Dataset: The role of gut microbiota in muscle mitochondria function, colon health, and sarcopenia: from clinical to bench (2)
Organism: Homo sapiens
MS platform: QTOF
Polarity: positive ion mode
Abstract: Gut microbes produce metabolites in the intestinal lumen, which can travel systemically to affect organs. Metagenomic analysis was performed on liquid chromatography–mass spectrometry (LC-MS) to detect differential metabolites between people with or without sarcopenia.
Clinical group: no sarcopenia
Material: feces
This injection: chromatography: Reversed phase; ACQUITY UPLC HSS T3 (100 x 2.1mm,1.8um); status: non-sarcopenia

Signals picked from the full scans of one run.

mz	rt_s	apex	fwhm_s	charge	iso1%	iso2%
354.145	191	4.6e2	7	-	-	-
97.065	191	3.1e2	8	-	-	-
149.096	191	2.9e2	6	-	-	-
302.153	191	2.6e2	4	-	-	-
86.061	191	1.5e3	3	-	-	-
309.181	191	9.8e2	3	-	-	-
429.270	191	6.5e2	3	-	-	-
290.079	191	6.5e2	2	-	-	-
137.097	191	3.8e2	6	-	-	-
268.191	191	3.6e2	3	-	-	-
393.274	191	2.6e2	2	-	-	-
201.196	192	1.2e3	3	-	-	-
227.175	192	1.0e3	3	-	-	-
307.238	192	7.6e2	3	-	-	-
342.169	192	6.6e2	4	-	-	-
95.049	192	6.1e2	61	-	-	-
199.088	192	4.6e2	4	-	-	-
300.123	192	3.4e2	2	-	-	-
358.201	192	1.5e3	3	-	-	-
215.126	192	5.0e2	8	-	-	-
251.127	192	4.5e2	17	-	-	-
93.070	192	3.3e2	7	-	-	-
310.211	192	3.1e2	2	-	-	-
85.052	192	2.6e2	5	-	-	-
131.930	192	2.5e2	5	-	-	-
169.077	193	6.0e2	4	-	-	-
321.216	193	4.8e2	2	-	-	-
191.107	193	3.7e2	11	-	-	-
314.172	193	3.3e2	5	-	-	-
295.154	193	3.0e2	4	-	-	-
265.105	194	9.8e2	18	-	-	-
451.215	194	1.5e3	3	-	-	-
225.111	194	1.1e3	21	-	-	-
345.238	194	6.5e2	4	-	-	-
81.070	194	5.6e2	38	-	-	-
249.111	194	4.5e2	16	-	-	-
446.189	194	3.7e2	2	-	-	-
277.191	195	4.4e2	3	-	-	-
300.264	195	4.3e2	2	-	-	-
424.208	195	3.6e2	2	-	-	-
